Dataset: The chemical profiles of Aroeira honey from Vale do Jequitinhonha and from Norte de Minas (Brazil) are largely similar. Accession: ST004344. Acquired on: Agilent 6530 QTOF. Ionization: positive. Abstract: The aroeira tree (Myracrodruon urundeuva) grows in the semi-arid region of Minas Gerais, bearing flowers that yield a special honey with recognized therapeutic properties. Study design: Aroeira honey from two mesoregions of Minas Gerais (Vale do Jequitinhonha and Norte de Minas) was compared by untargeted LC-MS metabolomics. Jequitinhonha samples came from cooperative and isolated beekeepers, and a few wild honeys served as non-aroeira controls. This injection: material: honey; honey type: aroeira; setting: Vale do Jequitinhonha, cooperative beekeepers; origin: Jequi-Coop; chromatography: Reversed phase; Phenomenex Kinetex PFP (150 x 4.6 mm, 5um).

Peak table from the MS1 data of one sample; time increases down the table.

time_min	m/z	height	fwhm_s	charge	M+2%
9.82	381.116	4.0e3	4	-	-
9.82	229.097	3.0e3	5	-	-
9.82	293.101	2.8e3	4	-	-
9.82	213.104	2.2e3	5	-	-
9.82	382.141	1.6e3	5	-	-
9.82	109.064	1.5e3	11	-	-
9.82	158.152	1.3e3	15	-	-
9.82	304.119	1.2e3	6	-	-
9.83	213.100	2.8e3	4	-	-
9.83	229.093	2.3e3	4	-	-
9.83	325.136	1.8e3	4	-	-
9.83	366.143	1.6e3	4	-	-
9.83	239.085	1.5e3	7	-	-
9.83	179.068	1.2e3	14	-	-
9.83	137.962	1.2e3	18	-	-
9.84	237.104	1.4e3	4	-	-
9.84	297.098	1.3e3	4	-	-
9.84	318.097	1.3e3	4	-	-
9.85	267.060	1.7e3	12	-	-
9.86	493.195	1.9e3	3	-	-
9.86	353.158	1.2e3	4	-	-
9.86	128.069	4.5e3	4	-	-
9.86	335.101	1.5e3	5	-	-
9.86	136.110	1.4e3	11	-	-
9.86	439.186	1.2e3	5	-	-
9.87	227.117	3.4e3	5	-	-
9.87	367.072	2.2e3	3	-	-
9.87	308.110	1.8e3	5	-	-
9.87	161.065	1.7e3	3	-	-
9.87	271.084	1.2e3	4	-	-
9.87	269.093	1.2e3	4	-	-
9.88	336.106	2.0e3	5	-	-
9.88	451.214	2.0e3	4	-	-
9.88	353.116	1.8e3	3	-	-
9.88	265.022	1.6e3	32	-	-
9.88	186.147	1.4e3	12	-	-
9.88	434.169	1.4e3	4	-	-
9.88	129.070	1.1e3	3	-	-
9.88	175.086	1.1e3	10	-	-
9.88	261.128	1.1e3	6	-	-
9.88	199.122	1.1e3	6	-	-
9.89	513.157	3.6e3	5	1	-
9.89	361.114	2.0e3	4	-	-
9.89	293.130	1.5e3	4	-	-
9.89	204.136	1.4e3	6	-	-
9.89	109.027	1.4e3	18	-	-
9.89	250.141	1.2e3	4	-	-
9.89	162.112	1.1e3	6	-	-
9.91	172.038	2.1e3	5	-	-
9.91	262.106	1.8e3	10	-	-
9.91	285.158	1.5e3	6	-	-
9.92	210.116	2.3e3	5	-	-
9.92	308.113	2.0e3	4	-	-
9.92	167.106	1.9e3	6	-	-
9.92	153.053	1.9e3	6	-	-
9.92	131.084	5.2e3	5	-	-
9.92	163.110	2.3e3	6	-	-
9.92	265.074	1.8e3	5	-	-
9.92	119.084	1.7e3	7	-	-
9.92	116.928	1.2e3	24	-	-
9.92	155.070	1.2e3	3	-	-
9.92	125.094	1.2e3	12	-	-
9.92	107.049	1.2e3	6	-	-
9.93	191.105	3.7e3	5	-	-
9.93	307.113	2.9e3	6	-	-
9.93	121.099	2.3e3	8	-	-
9.93	145.101	2.1e3	4	-	-
9.93	348.108	2.0e3	9	-	-
9.93	271.088	1.9e3	5	-	-
9.93	251.088	1.7e3	4	-	-
9.93	125.058	1.4e3	5	-	-
9.93	134.891	1.2e3	7	-	-
9.93	355.196	1.2e3	6	-	-
9.94	135.042	5.0e3	11	-	-
9.95	329.170	2.2e3	15	-	-
9.95	158.153	1.7e3	10	-	-
9.95	376.163	1.2e3	4	-	-
9.95	273.181	1.2e3	6	-	-
9.96	142.121	2.6e3	5	-	-
9.96	149.058	2.0e3	6	-	-
9.96	161.060	1.5e3	5	-	-
9.96	375.117	1.5e3	5	-	-
9.96	317.116	1.5e3	4	-	-
9.96	225.109	1.3e3	4	-	-
9.96	297.092	1.3e3	3	-	-
9.96	123.079	1.3e3	4	-	-
9.96	109.076	1.2e3	4	-	-
9.96	170.995	1.2e3	14	-	-
9.96	116.067	1.1e3	8	-	-
9.97	304.173	3.6e3	4	-	-
9.97	352.211	2.2e3	5	1	-
9.97	265.095	1.4e3	5	-	-
9.97	518.161	1.4e3	6	-	-
9.97	167.064	1.3e3	5	-	-
9.98	315.135	3.4e3	3	1	-
9.98	161.057	1.6e3	6	-	-
9.98	221.117	1.6e3	5	-	-
9.99	112.954	1.9e3	25	-	-
9.99	391.156	1.4e3	4	-	-
9.99	133.063	1.3e3	8	-	-
